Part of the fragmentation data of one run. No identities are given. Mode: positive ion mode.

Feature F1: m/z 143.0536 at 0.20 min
83.0215;67 84.9599;999 85.0193;49 97.9678;105 98.9684;67 98.9798;77 102.9718;197 131.9729;77 132.9702;72

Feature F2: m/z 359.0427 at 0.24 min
90.9740;18 96.9211;81 114.8917;24 120.0053;17 131.9997;25 134.0186;39 138.0480;17 167.9742;14 175.0495;19 178.0118;35 194.8946;16 199.9897;47 205.9893;14 226.0043;53 228.0182;21 230.9331;16 240.9686;28 244.9783;15 257.0473;53 269.0486;280 270.0424;31 287.0643;45 288.0574;14 297.0489;16 301.0441;107 302.0414;25 305.0706;17 359.0431;999

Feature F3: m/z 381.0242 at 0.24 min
80.9490;59 82.9447;135 164.9245;55 196.8641;56 198.8601;121 199.9924;60 200.8604;52 203.0515;999 206.8902;68 207.0129;88 216.8946;82 232.8971;51 256.8184;65 274.9198;77 337.0348;132 381.0237;530

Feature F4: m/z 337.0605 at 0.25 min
77.9711;10 90.9776;14 96.9215;20 117.1166;8 132.0011;26 138.0505;45 155.0372;11 156.8754;8 172.9798;37 175.0407;13 178.0071;32 203.0744;45 204.0224;145 205.0899;11 214.8957;14 216.9175;9 217.0549;33 219.0297;18 221.0526;10 221.0840;19 233.0525;46 234.0461;8 247.0662;41 261.0455;25 279.0552;128 280.0587;16 293.0742;35 337.0616;999

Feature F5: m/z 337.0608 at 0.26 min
80.9496;11 90.9764;14 96.9201;12 98.9196;11 132.0022;11 138.0511;20 160.0325;12 162.0512;12 175.0462;28 178.0034;15 203.0527;28 203.0712;35 204.0237;118 217.0579;14 217.8893;7 219.0214;16 221.0863;24 233.0496;45 235.0651;20 247.0598;13 261.0448;11 275.0561;7 279.0562;71 280.0627;9 291.0517;10 293.0701;17 302.0458;9 337.0610;999

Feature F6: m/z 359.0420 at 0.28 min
131.9833;11 138.0575;11 146.0184;23 154.9708;10 160.0316;18 189.0542;14 189.0719;10 191.0423;13 196.0193;10 199.9899;30 204.0233;45 216.9682;10 226.0026;13 255.0311;52 256.0364;13 257.0395;14 269.0465;187 270.0546;24 271.0593;11 287.0548;42 299.0190;11 301.0370;41 302.0329;16 315.0522;42 321.0221;11 323.0250;14 341.0291;17 359.0428;999

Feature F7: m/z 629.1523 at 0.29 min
315.0797;124 337.0610;999 338.0622;118 629.1534;88

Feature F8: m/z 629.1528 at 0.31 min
315.0815;118 337.0600;999 338.0623;109 629.1595;77

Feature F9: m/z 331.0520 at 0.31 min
126.0275;27 137.0023;24 138.0228;26 139.0537;22 150.0128;24 169.0278;22 172.0290;22 181.0662;25 183.0423;29 198.9251;24 199.0726;42 210.9274;27 225.0589;40 226.0546;27 231.0611;24 243.0280;27 243.0601;67 244.0556;29 250.9549;27 260.9464;45 261.0605;20 261.0838;43 269.0450;49 287.0537;189 289.0422;20 305.0656;124 313.1013;29 331.0520;999

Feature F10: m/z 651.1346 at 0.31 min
269.0463;56 315.0786;999 316.0812;116 359.0419;665 360.0455;113 651.1322;365

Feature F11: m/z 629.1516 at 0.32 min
315.0791;130 337.0611;999 338.0652;104 629.1512;71

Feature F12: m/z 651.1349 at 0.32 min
315.0797;999 316.0826;111 359.0428;618 360.0480;56 651.1332;274

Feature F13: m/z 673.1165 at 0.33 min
199.9886;28 255.0293;67 279.0481;33 315.0789;634 316.0820;70 331.0508;48 333.0543;26 337.0626;556 338.0624;57 353.0261;31 359.0333;80 363.0508;27 374.9927;26 381.0292;165 382.0293;74 384.9658;27 396.9933;26 397.2078;41 418.9776;36 460.9729;39 673.1143;999

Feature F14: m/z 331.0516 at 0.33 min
82.0644;13 86.9173;16 139.0268;13 139.9995;15 150.9696;21 151.9738;14 162.0492;12 166.0352;14 201.0330;13 203.0518;18 206.9823;13 225.0164;13 225.0533;46 227.0578;14 230.0398;14 243.0640;18 245.0456;13 251.0366;11 252.0336;13 259.0157;16 260.3116;13 261.0339;11 261.0793;20 269.0460;54 287.0513;53 305.0631;150 306.0612;11 331.0522;999

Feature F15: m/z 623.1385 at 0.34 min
229.9187;65 267.9383;65 269.9373;51 287.0565;49 331.0467;999 331.9496;56 332.0516;164 349.0530;103 393.9707;83 415.9700;88 455.9899;103 475.9933;107 477.9891;152 540.0066;422 541.0091;66 558.0214;69 623.1360;321

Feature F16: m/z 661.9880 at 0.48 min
203.0552;62 231.9503;68 290.9289;122 296.9359;83 306.9309;77 315.0752;273 316.0648;62 338.9394;59 354.9397;95 369.0083;258 370.0019;86 391.9715;62 475.9970;65 479.0792;80 497.7778;142 526.6049;65 535.0499;127 540.0236;92 554.8984;77 556.0881;89 563.0423;83 570.0032;101 622.0227;178 632.9295;125 647.0603;62 659.0350;95 659.9840;999 661.9919;77

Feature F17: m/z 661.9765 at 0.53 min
83.0197;56 180.0021;53 203.0496;83 219.0855;59 308.7225;77 315.0777;400 316.0643;95 359.0432;56 368.9992;83 403.0068;74 468.8864;83 470.9995;71 478.9468;59 480.0241;107 510.8887;104 519.0621;68 520.7124;86 547.0394;59 622.0428;142 623.8691;53 647.1021;50 653.6526;50 659.8132;47 659.9873;999 661.9819;68

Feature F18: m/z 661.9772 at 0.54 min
203.0543;73 204.0537;88 219.0305;85 281.0770;62 315.0707;103 319.9061;85 359.0529;114 390.9621;59 397.9704;47 401.8432;103 424.9320;97 479.9958;100 514.9497;100 540.0035;70 564.0349;94 606.8572;62 616.7969;67 622.0350;94 638.8353;50 644.8642;70 659.9853;999

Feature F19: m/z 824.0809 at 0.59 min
189.0824;107 203.0476;76 315.0818;67 329.3740;61 577.8850;67 584.9235;92 599.0244;107 644.0123;999 645.0212;104 669.6719;70 699.8918;70 713.9869;98 727.0310;122 731.7380;89 735.8790;55

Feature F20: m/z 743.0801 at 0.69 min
122.0518;86 123.0665;86 315.0728;60 317.9453;83 408.9926;73 411.0207;60 486.9807;78 526.8835;63 541.8300;78 543.1204;86 545.8755;123 553.0896;104 567.9197;60 579.1725;76 643.9310;42 644.0134;999 645.0161;326 645.0625;149 662.9169;102 672.0030;60 684.5936;115 685.1351;52 705.9727;63 728.3155;76

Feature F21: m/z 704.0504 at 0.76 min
200.9540;42 579.6500;42 644.0141;999 644.9426;49 645.0170;244 646.0157;102 648.0375;46

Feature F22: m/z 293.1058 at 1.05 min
114.0549;46 132.0647;117 160.0583;999 232.0958;65 233.1107;71 247.0888;67 248.0968;63 290.9992;56

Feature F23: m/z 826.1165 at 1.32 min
135.0018;47 146.0560;53 188.0713;86 189.0741;43 203.0600;59 204.0503;47 205.0949;489 206.0978;72 249.0617;47 311.9429;45 416.9782;43 475.9974;55 516.9896;53 558.0218;72 559.7344;49 568.9831;80 610.3065;53 622.0301;999 623.0476;80 644.0112;143 724.0339;53 749.0305;55 769.9427;70

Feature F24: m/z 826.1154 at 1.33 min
134.9995;44 188.0667;179 203.0496;62 205.0954;345 206.0995;60 483.0579;52 539.9977;54 622.0287;999 623.0303;241 644.0106;84 645.0217;63

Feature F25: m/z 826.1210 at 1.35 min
188.0670;179 205.0954;311 447.0018;44 622.0292;999 623.0289;122 626.3613;45 644.0102;199

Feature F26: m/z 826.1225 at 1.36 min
165.9441;52 188.0696;285 203.0493;86 205.0960;458 206.0949;81 249.0627;78 393.9527;40 622.0322;999 622.1181;40 623.0312;197 644.0146;268

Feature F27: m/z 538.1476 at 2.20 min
151.0947;185 153.1030;76 165.0161;59 168.1026;204 169.8037;48 180.0465;100 181.0496;50 195.0236;41 198.0579;999 198.0992;100 199.0311;48 199.0659;70 238.1257;87 262.9196;59 295.1395;56 309.0814;74 310.8527;43 322.9143;48 341.0840;46 344.0967;46 381.8708;41 398.8394;41 416.9339;72 479.1779;54 480.9361;41 499.9321;72

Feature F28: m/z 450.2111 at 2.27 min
186.9223;31 201.1198;36 202.1270;32 207.9872;28 215.1054;68 253.0366;42 259.0670;31 274.1771;544 274.6962;27 275.1805;115 276.1895;23 366.8456;31 408.9831;26 409.2669;37 433.2131;41 436.3778;31 448.0251;33 450.2147;999

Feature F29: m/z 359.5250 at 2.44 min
113.0885;89 116.0323;80 116.0853;108 118.9924;94 120.0798;999 122.0146;111 140.0820;92 158.0924;78 175.1223;269 190.0811;105 210.1215;341 212.1381;105 216.1225;89 222.9487;94 245.1197;172 254.1575;222 256.0766;92 272.1537;397 286.1589;97 287.1429;86 298.2776;111 305.1596;203 315.6704;103 322.1827;153 329.6678;239 353.8592;83 355.1889;103

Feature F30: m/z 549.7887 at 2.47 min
110.0706;204 155.0878;63 159.0915;145 165.0767;63 166.0776;74 169.0744;74 175.1184;115 176.1188;80 249.9087;67 293.0034;82 296.1501;288 316.1296;61 321.1066;67 324.1460;152 358.1532;124 366.8479;97 366.9307;69 385.1553;63 406.0096;74 436.2570;61 443.2136;63 473.2604;72 481.7602;69 488.3033;80 492.2232;67 518.9880;93 547.2693;76 549.7886;999

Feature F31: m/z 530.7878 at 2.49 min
120.0757;50 134.8559;47 157.1034;42 175.1198;57 195.1107;64 209.1365;42 262.1080;71 308.9769;44 321.6767;44 337.0640;77 362.8756;50 363.2237;42 365.0049;59 369.0217;45 387.1663;64 404.9611;55 422.7016;96 423.8726;47 434.8983;57 435.9791;49 439.4837;54 459.5134;57 488.8547;44 492.0115;57 507.2781;102 510.2694;44 525.2625;47 530.7919;999

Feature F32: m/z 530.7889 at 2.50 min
210.0041;42 214.9130;43 296.9686;28 299.1613;57 306.1076;39 370.9639;42 392.8542;39 402.2094;34 412.8235;30 426.9834;34 428.9825;37 441.7866;54 441.9492;36 476.2410;37 482.8607;42 490.1171;42 491.7586;67 494.1020;31 511.1362;39 522.2777;64 522.7847;31 530.7852;999

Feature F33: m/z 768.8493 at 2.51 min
175.1172;80 187.0723;80 203.0623;116 242.0750;89 313.1091;128 363.1151;76 371.0962;89 382.1773;105 386.1631;99 426.1861;74 445.2462;111 446.1523;136 447.2215;89 460.1656;173 615.1266;85 644.0114;109 645.3269;322 708.2265;76 709.9722;97 733.3318;97 745.0148;101 758.4163;128 759.4163;76 759.8437;105 759.8827;78 766.3845;83 766.7170;126 768.8488;999

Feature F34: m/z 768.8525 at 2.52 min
141.0656;47 175.1137;114 185.0526;47 213.1001;52 257.1490;46 274.1028;52 290.1502;48 309.1130;51 312.1565;50 428.1327;50 432.1618;48 445.2531;214 574.3070;152 588.2584;46 590.9280;61 600.8750;63 619.2596;53 626.2280;55 632.2979;51 633.3088;57 645.3408;66 646.3274;58 696.8729;53 758.4260;112 759.4130;52 759.8416;91 765.8943;47 768.8508;999

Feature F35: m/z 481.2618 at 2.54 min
144.9863;60 221.9363;63 247.0191;60 289.1555;58 302.8668;83 303.0919;141 305.0512;52 313.8846;66 336.8608;58 359.9572;69 369.1010;63 454.8651;69 457.0531;86 461.9671;75 479.2400;98 481.2664;999

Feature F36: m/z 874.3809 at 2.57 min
159.0729;97 193.0848;123 194.1081;89 201.1169;89 213.0994;87 309.2018;87 326.0994;97 352.1550;84 355.1205;89 428.2498;111 480.1849;99 528.2869;84 538.2758;77 578.1754;77 593.2451;77 629.7639;82 652.8933;77 672.8129;80 674.3449;157 695.2618;116 714.2493;84 759.1262;87 780.6981;82 796.8558;109 809.7469;84 837.2728;77 865.8674;82 874.3744;999

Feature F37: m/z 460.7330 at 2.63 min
120.0845;144 168.1161;56 191.9978;68 216.9243;73 217.1291;90 232.9873;132 237.1278;83 240.1319;63 254.1589;85 263.1393;999 264.1427;63 264.1686;66 272.8900;63 287.1378;76 321.1615;83 344.9201;78 349.1913;68 355.2008;107 359.2592;63 376.0620;68 378.1936;180 378.6937;195 381.4632;76 416.1996;66 437.7445;73 438.2365;58 451.7266;93 452.2370;93

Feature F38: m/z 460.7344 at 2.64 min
120.0793;99 162.0469;67 166.1312;63 167.1149;55 174.0953;52 247.1028;55 254.1547;112 262.0061;61 263.1383;999 264.1505;79 265.8379;60 307.1666;81 326.9906;53 330.1628;95 355.7201;52 357.9503;52 360.0995;69 364.1904;87 369.1881;52 369.7003;136 370.1929;52 370.6959;52 378.1961;214 387.2036;64 404.9001;55 425.2262;50 452.7443;87 460.7310;144

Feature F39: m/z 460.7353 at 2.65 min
80.9547;118 141.0839;111 169.0425;100 195.1123;86 213.0102;185 244.0245;96 246.1205;139 263.1362;999 264.1330;189 265.1819;153 283.0603;107 311.0368;107 318.9226;100 320.6673;103 329.6526;139 338.3702;143 351.1728;96 364.7016;153 377.1920;150 378.2007;132 379.2083;153 395.9948;107 398.9084;107 401.1516;78 402.9858;107 422.8393;121 441.2561;128 459.1202;89

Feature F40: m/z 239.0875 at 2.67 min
120.0608;53 120.0771;101 178.9941;98 192.1049;88 195.9822;55 239.0879;999

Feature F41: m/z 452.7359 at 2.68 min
120.0804;107 157.1040;53 185.0902;51 209.1634;41 263.1391;999 264.1406;219 273.1521;61 296.1658;41 299.1522;48 312.6596;61 321.6714;142 348.1966;67 350.1681;120 356.2022;96 356.7041;68 361.1844;62 361.7109;43 370.1967;144 408.2416;92 427.0555;44 430.2425;43 435.3387;57 443.7238;62 452.7391;200

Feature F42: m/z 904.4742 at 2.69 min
170.0179;65 263.1322;65 311.2039;86 366.1494;73 376.1629;65 450.0867;58 454.9489;78 496.8739;92 516.8375;58 576.0906;60 597.3333;99 615.3559;55 621.3022;55 631.5674;110 655.8377;99 656.5923;84 661.3153;65 688.0427;86 698.0663;76 741.3723;84 766.6744;65 780.5707;76 833.7585;204 840.2703;71 886.4012;58 887.4059;58 888.4143;73 904.4688;999

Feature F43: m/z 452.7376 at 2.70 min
120.0795;46 263.1378;999 264.1416;187 312.6640;72 321.6627;83 350.1728;103 361.1897;99 370.1966;136 370.7019;63 408.2321;75 444.2339;60 452.7360;256

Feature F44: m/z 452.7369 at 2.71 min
120.0770;93 155.0834;51 157.0913;88 167.0873;50 183.0887;53 209.1733;69 237.1333;67 254.1559;56 263.1379;999 264.1415;179 312.6633;64 313.1648;59 321.6627;46 338.8823;66 350.1708;66 351.1647;57 357.2090;46 359.7823;51 361.1891;84 362.2025;46 370.1938;84 370.7017;150 371.2018;81 380.2422;78 443.7278;81 444.2292;97 444.7339;47 452.7368;265

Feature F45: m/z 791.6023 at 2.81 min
210.1087;306 263.1390;415 264.1441;306 310.1318;503 372.1660;326 382.1852;333 421.6957;306 423.1509;292 527.7542;408 563.2475;265 574.8325;313 577.2701;843 577.7792;911 580.2582;286 614.8194;279 680.3246;265 696.2734;265 737.0233;333 739.7791;286 742.7150;367 772.0942;272 780.4205;524 782.7962;524 786.3782;360 788.3901;258 789.4536;585 790.0739;340 791.5931;999

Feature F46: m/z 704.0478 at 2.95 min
80.9467;43 134.9982;50 261.0239;46 388.8409;41 546.8828;52 556.9752;40 584.4911;41 641.6988;47 643.8578;41 643.9350;56 644.0103;999 644.9476;43 644.9963;110 645.0230;122 678.8423;41

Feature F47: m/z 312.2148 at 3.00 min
85.0299;73 123.1148;267 138.9076;67 145.0529;121 151.1148;87 159.0129;81 159.0692;48 167.1104;95 169.1237;109 177.9404;101 179.0369;95 180.0845;73 218.9869;53 221.1237;90 239.0054;45 243.0471;84 253.1422;163 254.1398;227 257.1830;48 300.1204;107 310.1699;70 312.2184;999

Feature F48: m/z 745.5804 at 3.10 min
86.0947;302 185.1647;147 213.1577;143 218.1124;112 226.1543;229 296.1233;104 575.8425;129 579.2937;131 614.8570;127 626.3170;137 650.0322;98 657.3334;121 658.7141;147 696.4004;159 697.0695;163 699.3647;382 699.8713;153 700.8680;102 734.0993;476 734.7690;102 734.8967;102 740.0895;153 742.2394;157 742.4152;165 742.5684;245 742.7712;110 743.0780;100 745.5767;999

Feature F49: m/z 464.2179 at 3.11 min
109.0666;23 151.0818;27 180.0611;28 193.0816;27 221.1353;28 223.1053;21 265.0775;27 271.1029;20 280.2110;20 284.1078;28 297.1232;327 298.1317;84 316.1348;22 318.0929;22 325.0967;18 325.1482;31 332.1717;16 345.9323;17 361.0247;65 370.8981;23 404.1997;45 404.8766;17 421.9877;24 444.1555;25 446.1939;16 447.2541;35 450.1930;26 464.2164;999

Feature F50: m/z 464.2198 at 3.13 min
161.1035;82 209.1061;107 214.1303;89 237.1067;44 238.1139;82 262.9293;63 269.1333;61 275.8589;77 282.9785;58 283.0384;65 288.1552;68 297.1218;306 302.9323;79 306.0760;63 315.2062;75 318.0007;61 320.2422;51 323.1996;56 330.1913;68 345.1736;63 360.2088;72 379.9899;93 412.2847;63 422.2736;75 441.0728;96 464.2173;999

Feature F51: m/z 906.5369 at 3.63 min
120.0811;662 129.1010;999 136.0769;669 159.0899;378 169.1315;295 170.0579;281 183.1480;357 201.1217;337 217.0801;371 493.2570;291 567.2933;340 788.3993;288 805.4860;364 822.4982;444 858.9864;260 860.7216;274 872.7278;270 875.6754;354 883.9811;371 897.9166;291 898.5725;305 900.1798;260 901.2753;264 902.2631;270 902.6445;368 902.8392;309 903.1949;302 904.8632;281

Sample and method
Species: Homo sapiens
Acquired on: maXis
Study: DrugMetabolism
